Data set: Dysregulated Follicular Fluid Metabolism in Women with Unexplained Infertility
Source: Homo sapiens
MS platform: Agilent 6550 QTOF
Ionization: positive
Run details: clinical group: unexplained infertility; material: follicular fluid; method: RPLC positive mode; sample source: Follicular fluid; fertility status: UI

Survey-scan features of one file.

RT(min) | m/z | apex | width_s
11.57 | 384.331 | 1.1e3 | 14
11.57 | 312.234 | 7.2e2 | 22
11.57 | 413.338 | 7.0e2 | 18
11.63 | 550.623 | 1.2e4 | 20
11.63 | 532.541 | 1.1e4 | 23
11.63 | 862.626 | 9.8e3 | 27
11.63 | 846.631 | 9.4e3 | 27
11.63 | 550.588 | 6.8e3 | 23
11.69 | 748.609 | 9.5e3 | 34
11.69 | 872.647 | 9.1e3 | 23
11.69 | 807.628 | 8.5e3 | 48
11.69 | 888.641 | 3.1e3 | 17
11.69 | 740.670 | 2.4e3 | 13
11.69 | 519.543 | 1.9e3 | 14
11.69 | 610.625 | 1.7e3 | 10
11.74 | 910.852 | 1.3e4 | 15
11.74 | 716.629 | 1.2e4 | 13
11.74 | 912.866 | 1.1e4 | 15
11.74 | 820.733 | 8.4e3 | 15
11.74 | 796.731 | 8.1e3 | 12
11.74 | 693.632 | 7.9e3 | 15
11.74 | 808.733 | 6.5e3 | 12
11.74 | 794.717 | 6.4e3 | 13
11.74 | 868.840 | 5.9e3 | 15
11.74 | 866.823 | 5.7e3 | 13
11.74 | 886.850 | 5.3e3 | 15
11.74 | 844.731 | 4.7e3 | 15
11.74 | 782.723 | 4.0e3 | 13
11.74 | 768.702 | 4.0e3 | 16
11.74 | 890.657 | 3.3e3 | 22
11.74 | 884.835 | 3.0e3 | 13
11.74 | 628.598 | 2.9e3 | 13
11.74 | 664.597 | 2.9e3 | 15
11.74 | 495.436 | 2.8e3 | 13
11.74 | 124.999 | 2.5e3 | 19
11.74 | 609.276 | 1.9e3 | 16
11.79 | 822.748 | 1.3e4 | 15
11.79 | 690.613 | 1.1e4 | 57
11.79 | 630.613 | 1.0e4 | 15
11.79 | 870.747 | 9.1e3 | 19
11.79 | 922.779 | 8.1e3 | 18
11.79 | 523.468 | 7.9e3 | 18
11.79 | 892.674 | 5.9e3 | 38
11.79 | 914.878 | 5.8e3 | 15
11.79 | 645.555 | 5.7e3 | 22
11.79 | 669.554 | 5.3e3 | 49
11.79 | 835.749 | 5.2e3 | 12
11.79 | 573.483 | 5.0e3 | 15
11.79 | 524.573 | 4.7e3 | 19
11.79 | 632.628 | 4.2e3 | 15
11.79 | 305.245 | 4.1e3 | 18
11.79 | 894.730 | 3.7e3 | 15
11.79 | 509.451 | 3.5e3 | 13
11.79 | 521.453 | 3.0e3 | 13
11.79 | 535.467 | 2.7e3 | 12
11.79 | 714.612 | 2.6e3 | 15
11.79 | 539.591 | 1.9e3 | 12
11.79 | 709.510 | 1.8e3 | 16
11.84 | 599.499 | 1.2e4 | 15
11.84 | 896.764 | 1.2e4 | 18
11.84 | 549.484 | 1.2e4 | 18
11.84 | 552.604 | 9.8e3 | 21
11.84 | 537.483 | 5.6e3 | 21
11.84 | 948.795 | 5.1e3 | 15
11.84 | 381.349 | 3.7e3 | 34
11.84 | 791.678 | 3.2e3 | 24
11.84 | 563.499 | 3.2e3 | 12
11.84 | 826.767 | 2.0e3 | 12
11.89 | 536.433 | 1.3e4 | 15
11.89 | 886.783 | 1.0e4 | 25
11.89 | 950.810 | 1.0e4 | 21
11.89 | 566.619 | 7.8e3 | 19
11.89 | 868.672 | 7.3e3 | 43
11.89 | 912.794 | 5.2e3 | 25
11.89 | 197.079 | 4.0e3 | 12
11.89 | 551.420 | 3.6e3 | 22
11.89 | 533.411 | 3.4e3 | 12
11.89 | 306.277 | 3.3e3 | 12
11.89 | 775.833 | 3.0e3 | 15
11.89 | 833.747 | 2.7e3 | 12
11.89 | 740.517 | 2.7e3 | 18
11.94 | 952.825 | 1.3e4 | 22
11.94 | 914.810 | 8.3e3 | 24
11.94 | 361.271 | 6.1e3 | 24
11.94 | 269.225 | 4.7e3 | 24
11.94 | 776.645 | 3.3e3 | 21
11.94 | 565.515 | 2.6e3 | 12
11.94 | 409.379 | 2.2e3 | 31
11.99 | 916.826 | 1.2e4 | 21
11.99 | 885.781 | 1.1e4 | 18
11.99 | 308.292 | 9.5e3 | 24
11.99 | 594.650 | 7.7e3 | 18
11.99 | 901.683 | 7.3e3 | 49
11.99 | 395.363 | 3.0e3 | 40
11.99 | 339.287 | 2.1e3 | 18
12.04 | 954.840 | 1.1e4 | 21
12.04 | 918.840 | 1.0e4 | 30
12.04 | 622.682 | 9.6e3 | 15
12.04 | 956.855 | 8.5e3 | 22
12.04 | 299.271 | 6.2e3 | 34
12.04 | 732.791 | 5.5e3 | 15
12.04 | 944.851 | 3.1e3 | 13
12.04 | 766.530 | 3.0e3 | 25
12.04 | 854.797 | 2.4e3 | 15
12.10 | 203.178 | 1.4e4 | 37
12.10 | 810.643 | 1.3e4 | 30
12.10 | 233.225 | 1.0e4 | 37
12.10 | 215.178 | 9.8e3 | 37
12.10 | 760.824 | 9.7e3 | 19
12.10 | 958.872 | 9.5e3 | 22
12.10 | 960.887 | 8.3e3 | 25
12.10 | 217.193 | 7.4e3 | 37
12.10 | 636.697 | 5.8e3 | 16
12.10 | 145.100 | 5.3e3 | 43
12.10 | 247.240 | 4.8e3 | 37
12.10 | 131.084 | 4.1e3 | 43
12.10 | 984.888 | 3.9e3 | 21
12.10 | 123.116 | 3.1e3 | 31
12.10 | 177.163 | 2.8e3 | 21
12.15 | 189.162 | 1.2e4 | 37
12.15 | 115.054 | 1.2e4 | 40
12.15 | 119.085 | 1.2e4 | 48
12.15 | 287.271 | 1.2e4 | 37
12.15 | 259.240 | 1.2e4 | 37
12.15 | 229.194 | 1.0e4 | 37
12.15 | 149.131 | 1.0e4 | 40
12.15 | 429.370 | 9.9e3 | 64
12.15 | 650.712 | 9.7e3 | 19
12.15 | 383.364 | 9.1e3 | 30
12.15 | 365.318 | 8.4e3 | 41
12.15 | 133.100 | 8.3e3 | 40
12.15 | 383.327 | 8.2e3 | 118
12.15 | 844.672 | 8.2e3 | 51
12.15 | 273.256 | 8.1e3 | 37
12.15 | 285.256 | 7.8e3 | 34
12.15 | 313.286 | 7.8e3 | 37
12.15 | 621.555 | 6.7e3 | 19
12.15 | 201.162 | 6.6e3 | 40
12.15 | 109.101 | 6.4e3 | 40
12.15 | 159.116 | 6.3e3 | 40
12.15 | 219.209 | 6.3e3 | 40
12.15 | 737.690 | 6.3e3 | 31
12.15 | 401.375 | 5.9e3 | 31
12.15 | 993.929 | 5.7e3 | 16
12.15 | 163.147 | 5.6e3 | 37
12.15 | 128.061 | 5.6e3 | 43
12.15 | 625.587 | 5.1e3 | 16
12.15 | 121.101 | 5.0e3 | 34
12.15 | 117.069 | 5.0e3 | 40
12.15 | 245.225 | 4.9e3 | 40
12.15 | 894.688 | 4.5e3 | 58
12.15 | 205.194 | 4.0e3 | 34
12.15 | 301.287 | 4.0e3 | 34
12.15 | 619.540 | 3.9e3 | 15
12.15 | 255.209 | 3.6e3 | 34
12.15 | 173.131 | 3.3e3 | 31
12.15 | 187.147 | 3.1e3 | 31
12.15 | 525.370 | 2.7e3 | 265
12.15 | 687.545 | 2.6e3 | 25
12.15 | 898.661 | 2.4e3 | 41
12.19 | 870.690 | 8.5e3 | 52
12.19 | 397.380 | 6.6e3 | 30
12.19 | 271.240 | 5.2e3 | 34
12.19 | 962.904 | 4.6e3 | 266
12.19 | 107.085 | 4.2e3 | 31
12.19 | 263.079 | 3.3e3 | 36
12.26 | 510.556 | 8.0e3 | 25
12.26 | 670.642 | 7.0e3 | 19
12.26 | 430.376 | 6.0e3 | 69
12.26 | 706.774 | 5.7e3 | 15
12.26 | 988.922 | 4.4e3 | 29
12.26 | 720.793 | 3.7e3 | 12
12.31 | 882.725 | 1.1e4 | 42
12.31 | 321.313 | 9.4e3 | 292
12.31 | 538.586 | 8.1e3 | 19
12.31 | 748.823 | 7.1e3 | 16
12.31 | 734.806 | 6.2e3 | 16
12.31 | 896.701 | 3.0e3 | 43
12.31 | 990.933 | 3.0e3 | 12
12.35 | 398.238 | 1.0e4 | 29
12.35 | 393.284 | 1.0e4 | 32
12.35 | 823.659 | 9.2e3 | 47
12.35 | 256.261 | 6.0e3 | 96
12.35 | 776.852 | 5.9e3 | 12
12.35 | 986.910 | 5.1e3 | 43
12.35 | 480.510 | 4.0e3 | 33
12.35 | 435.330 | 3.8e3 | 42
12.35 | 355.281 | 3.2e3 | 64
12.35 | 370.293 | 2.8e3 | 88
12.35 | 522.557 | 2.8e3 | 22
12.35 | 303.304 | 2.8e3 | 285
12.41 | 284.293 | 1.1e4 | 58
12.41 | 742.636 | 1.1e4 | 75
12.41 | 704.628 | 9.8e3 | 34
12.41 | 716.627 | 9.8e3 | 45
12.41 | 286.142 | 7.9e3 | 76
12.41 | 407.297 | 6.5e3 | 29
12.41 | 336.324 | 5.8e3 | 285
12.41 | 312.323 | 5.7e3 | 285
12.41 | 532.407 | 2.5e3 | 35
12.46 | 508.541 | 6.8e3 | 53
12.46 | 536.572 | 5.4e3 | 45
12.46 | 121.028 | 5.3e3 | 288
12.46 | 366.370 | 4.9e3 | 279
12.46 | 682.358 | 4.5e3 | 74
12.46 | 910.768 | 4.4e3 | 168
12.46 | 466.531 | 3.5e3 | 41
12.46 | 898.719 | 3.3e3 | 54
12.46 | 232.074 | 3.0e3 | 285
12.46 | 314.229 | 2.8e3 | 157
12.46 | 327.250 | 2.7e3 | 19
12.54 | 522.593 | 1.3e4 | 173
12.54 | 419.313 | 1.3e4 | 278
12.54 | 895.630 | 1.2e4 | 41
12.54 | 494.562 | 1.1e4 | 68
12.54 | 516.422 | 1.0e4 | 278
12.54 | 432.235 | 9.2e3 | 90
12.54 | 964.901 | 7.2e3 | 18
12.54 | 415.209 | 6.5e3 | 281
12.54 | 592.455 | 5.7e3 | 120
12.54 | 351.204 | 5.2e3 | 276
12.54 | 413.264 | 5.0e3 | 257
12.54 | 675.671 | 4.8e3 | 257
12.54 | 560.465 | 3.8e3 | 115
12.54 | 250.085 | 3.0e3 | 81
12.54 | 867.601 | 2.8e3 | 17
12.54 | 441.296 | 2.7e3 | 102
12.54 | 590.421 | 2.7e3 | 267
12.54 | 607.387 | 2.6e3 | 257
12.54 | 725.550 | 2.5e3 | 18
12.54 | 897.765 | 2.3e3 | 18
12.58 | 301.139 | 7.2e3 | 136
12.58 | 531.403 | 5.2e3 | 186
12.58 | 804.547 | 4.6e3 | 64
12.58 | 951.576 | 4.0e3 | 42
12.58 | 447.344 | 4.0e3 | 278
12.58 | 205.085 | 4.0e3 | 282
12.58 | 531.496 | 2.8e3 | 18
12.58 | 352.318 | 2.6e3 | 43
12.58 | 838.504 | 2.2e3 | 26
12.63 | 279.157 | 1.2e4 | 287
12.63 | 780.546 | 9.2e3 | 83
12.63 | 360.320 | 8.0e3 | 258
12.63 | 587.544 | 3.6e3 | 252
12.63 | 360.288 | 3.6e3 | 74
12.63 | 518.319 | 3.3e3 | 238
12.63 | 431.381 | 3.0e3 | 38
12.63 | 833.582 | 2.4e3 | 24
12.71 | 559.515 | 4.1e3 | 249
12.71 | 517.425 | 3.5e3 | 271
12.71 | 163.038 | 2.9e3 | 123
12.71 | 859.728 | 2.4e3 | 28
12.76 | 772.658 | 3.7e3 | 33
12.76 | 540.534 | 3.5e3 | 270
12.76 | 634.447 | 2.9e3 | 269
12.76 | 593.458 | 2.7e3 | 39
12.76 | 344.278 | 2.4e3 | 30
12.76 | 678.471 | 2.4e3 | 156
12.81 | 572.485 | 1.2e4 | 274
12.81 | 884.751 | 4.9e3 | 262
12.89 | 640.583 | 6.0e3 | 223
12.89 | 664.585 | 5.3e3 | 119
12.89 | 638.568 | 4.4e3 | 207
12.89 | 714.646 | 2.9e3 | 249
12.89 | 558.287 | 2.4e3 | 35
12.94 | 657.581 | 8.2e3 | 266
12.94 | 600.515 | 7.1e3 | 274
12.94 | 732.549 | 2.6e3 | 33
13.00 | 954.662 | 2.2e3 | 34
13.06 | 710.626 | 3.2e3 | 249
13.06 | 662.567 | 2.9e3 | 249
13.13 | 492.401 | 9.4e3 | 274
13.13 | 642.596 | 6.0e3 | 257
13.13 | 832.729 | 4.5e3 | 255
13.13 | 953.825 | 2.3e3 | 42
13.19 | 713.644 | 8.9e3 | 263
13.19 | 612.551 | 2.9e3 | 249
13.19 | 770.706 | 2.2e3 | 200
13.25 | 766.687 | 4.9e3 | 258
13.25 | 915.812 | 2.7e3 | 226
13.25 | 887.782 | 2.5e3 | 219
13.32 | 758.640 | 5.9e3 | 210
13.32 | 239.147 | 3.7e3 | 263
13.32 | 509.500 | 3.1e3 | 263
13.32 | 586.537 | 3.1e3 | 148
13.32 | 614.481 | 2.1e3 | 27
13.32 | 897.768 | 2.0e3 | 135
13.38 | 643.600 | 2.8e3 | 239
13.38 | 937.891 | 2.6e3 | 206
13.38 | 209.118 | 2.2e3 | 35
13.38 | 745.629 | 2.0e3 | 19
13.44 | 772.658 | 3.8e3 | 35
13.44 | 615.571 | 3.1e3 | 249
13.51 | 820.733 | 1.3e4 | 252
13.51 | 867.813 | 6.2e3 | 241
13.51 | 780.702 | 5.4e3 | 255
13.51 | 871.741 | 2.4e3 | 185
13.51 | 965.922 | 2.2e3 | 188
13.57 | 539.538 | 7.7e3 | 270
13.57 | 195.121 | 3.2e3 | 226
13.57 | 864.720 | 2.2e3 | 58
13.64 | 614.566 | 6.6e3 | 264
13.64 | 942.828 | 2.7e3 | 200
13.64 | 688.569 | 2.4e3 | 217
13.64 | 961.892 | 2.1e3 | 81
13.64 | 774.597 | 2.0e3 | 81
13.70 | 811.752 | 9.8e3 | 252
13.70 | 257.188 | 2.6e3 | 252
13.70 | 882.830 | 2.4e3 | 190
13.70 | 280.161 | 2.0e3 | 61
13.78 | 612.626 | 5.2e3 | 254
13.78 | 781.706 | 3.0e3 | 241
13.78 | 532.379 | 2.7e3 | 210
13.78 | 352.231 | 2.6e3 | 209
13.78 | 620.432 | 1.9e3 | 52
13.78 | 601.553 | 1.9e3 | 24
13.84 | 594.596 | 7.9e3 | 270
13.84 | 642.560 | 2.8e3 | 58
13.84 | 512.412 | 2.5e3 | 222
13.84 | 598.538 | 2.2e3 | 90
13.91 | 853.799 | 1.3e4 | 246
13.91 | 847.752 | 5.0e3 | 255
13.91 | 812.753 | 3.6e3 | 249
13.91 | 752.671 | 2.2e3 | 68
13.91 | 676.669 | 2.1e3 | 186
13.97 | 865.799 | 1.1e4 | 246
13.97 | 662.478 | 2.5e3 | 226
13.97 | 385.404 | 2.3e3 | 169
14.05 | 806.718 | 7.1e3 | 252
14.05 | 963.909 | 2.5e3 | 190
14.05 | 648.462 | 2.3e3 | 222
14.05 | 322.316 | 2.0e3 | 46
14.05 | 804.547 | 1.9e3 | 49
14.11 | 794.718 | 1.2e4 | 252
14.11 | 217.104 | 2.8e3 | 255
14.11 | 532.410 | 2.2e3 | 107
14.11 | 824.684 | 2.1e3 | 28
14.11 | 949.893 | 2.0e3 | 24
14.18 | 420.257 | 5.1e3 | 273
14.18 | 792.702 | 5.1e3 | 258
14.18 | 547.397 | 2.0e3 | 61
14.24 | 870.738 | 4.1e3 | 252
14.24 | 378.355 | 2.6e3 | 207
14.24 | 626.568 | 2.6e3 | 247
14.24 | 574.425 | 2.4e3 | 229
14.24 | 250.085 | 2.2e3 | 180
14.24 | 755.688 | 2.2e3 | 193
14.24 | 864.722 | 2.1e3 | 24
14.24 | 992.948 | 1.9e3 | 49
14.32 | 741.675 | 6.0e3 | 258
14.32 | 861.767 | 4.8e3 | 249
14.32 | 114.090 | 3.4e3 | 261
14.32 | 944.847 | 2.7e3 | 197
14.32 | 614.531 | 2.3e3 | 38
14.32 | 978.827 | 2.2e3 | 169
14.37 | 826.704 | 3.3e3 | 239
14.37 | 698.623 | 3.3e3 | 234
14.37 | 895.839 | 2.9e3 | 211
14.37 | 193.121 | 2.3e3 | 41
14.37 | 772.599 | 2.1e3 | 36
14.46 | 782.717 | 8.7e3 | 255
14.46 | 686.552 | 4.1e3 | 250
14.46 | 868.814 | 2.5e3 | 205
14.46 | 466.378 | 2.3e3 | 211
14.46 | 551.628 | 2.1e3 | 73
14.46 | 240.179 | 2.0e3 | 38
14.51 | 167.069 | 4.8e3 | 271
14.51 | 743.619 | 4.2e3 | 207
14.51 | 406.277 | 2.9e3 | 256
14.51 | 990.935 | 2.6e3 | 201
14.51 | 854.732 | 2.5e3 | 189
14.51 | 209.119 | 2.1e3 | 125
14.51 | 105.069 | 2.1e3 | 20
14.60 | 754.686 | 4.3e3 | 249
14.60 | 940.816 | 3.4e3 | 219
14.60 | 568.569 | 3.3e3 | 254
14.60 | 798.738 | 2.9e3 | 235
14.65 | 235.131 | 4.3e3 | 275
14.65 | 600.550 | 4.2e3 | 261
14.65 | 716.602 | 2.9e3 | 164
14.65 | 642.561 | 2.7e3 | 71
14.65 | 778.686 | 2.4e3 | 177
14.65 | 340.391 | 2.1e3 | 66
14.65 | 560.463 | 2.0e3 | 25
14.73 | 839.783 | 1.2e4 | 246
14.79 | 740.671 | 1.2e4 | 258
14.79 | 493.404 | 3.5e3 | 262
14.79 | 922.870 | 3.4e3 | 227
14.79 | 670.593 | 3.3e3 | 252
14.79 | 365.103 | 3.3e3 | 243
14.79 | 652.662 | 2.1e3 | 95
14.79 | 781.549 | 1.9e3 | 16
14.87 | 849.768 | 1.3e4 | 252
14.87 | 638.651 | 1.3e4 | 254
14.87 | 835.752 | 8.7e3 | 255
14.87 | 756.631 | 7.4e3 | 247
14.87 | 116.106 | 3.8e3 | 258
14.87 | 866.739 | 3.0e3 | 190
14.87 | 309.324 | 2.6e3 | 236
14.87 | 946.864 | 2.4e3 | 190
